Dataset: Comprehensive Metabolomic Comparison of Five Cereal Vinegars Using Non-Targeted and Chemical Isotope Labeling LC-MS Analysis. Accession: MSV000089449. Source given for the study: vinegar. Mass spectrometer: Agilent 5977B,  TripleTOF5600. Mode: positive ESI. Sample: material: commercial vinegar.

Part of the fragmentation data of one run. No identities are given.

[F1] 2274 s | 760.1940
strong (>30%): 207.037 221.094 281.050 282.052 282.063 283.051 311.258 341.011 341.027 342.013 343.013 356.064 416.033 429.087 431.081 441.327 504.096 505.118 549.490 599.609
medium (5-30%): 73.047 147.066 295.104 328.958 431.094 503.101 503.130 548.602

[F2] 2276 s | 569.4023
strong (>30%): 457.265
medium (5-30%): 284.272 313.316

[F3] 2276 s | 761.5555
strong (>30%): 311.258 550.484 761.546
medium (5-30%): 80.946 283.051 416.024 461.947 505.347

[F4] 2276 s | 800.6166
strong (>30%): 406.985

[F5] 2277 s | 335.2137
strong (>30%): 149.023 291.068 299.078
medium (5-30%): 55.056 82.066 164.920 290.137

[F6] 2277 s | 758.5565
strong (>30%): 281.054 503.102 758.552
medium (5-30%): 73.052 207.036 221.094 248.977 254.816 283.259 341.012 348.870 415.040 429.066 429.092 429.114 430.689 432.701 439.374 503.116 544.612
weak (<5%): 327.180 341.035

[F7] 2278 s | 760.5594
strong (>30%): 313.271 549.473
medium (5-30%): 147.062 147.073 311.261

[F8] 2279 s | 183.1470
strong (>30%): 115.053
medium (5-30%): 56.942 77.040 80.975 89.040 96.056 98.985 140.043 140.053 141.053 154.064 155.072 168.060 168.071 181.082
weak (<5%): 167.058

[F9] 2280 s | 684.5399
strong (>30%): 266.993 341.022 429.090
medium (5-30%): 73.049 147.066 207.030 221.068 221.080 221.093 250.969 281.050 324.990 355.072 359.037 411.327 429.066 537.516 684.532
weak (<5%): 355.056

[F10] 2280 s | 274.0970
strong (>30%): 201.046 256.261
medium (5-30%): 57.074 70.065 77.040 88.078 106.084 128.063 171.032 173.053 230.248
weak (<5%): 51.029 71.087 129.063 150.053 183.032

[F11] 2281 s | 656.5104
strong (>30%): 383.235 467.373 638.584
medium (5-30%): 100.078 109.095 109.103 155.115 399.366 400.355 481.392 509.440 638.617
weak (<5%): 467.319

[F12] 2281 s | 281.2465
strong (>30%): 150.029 151.031
medium (5-30%): 80.949
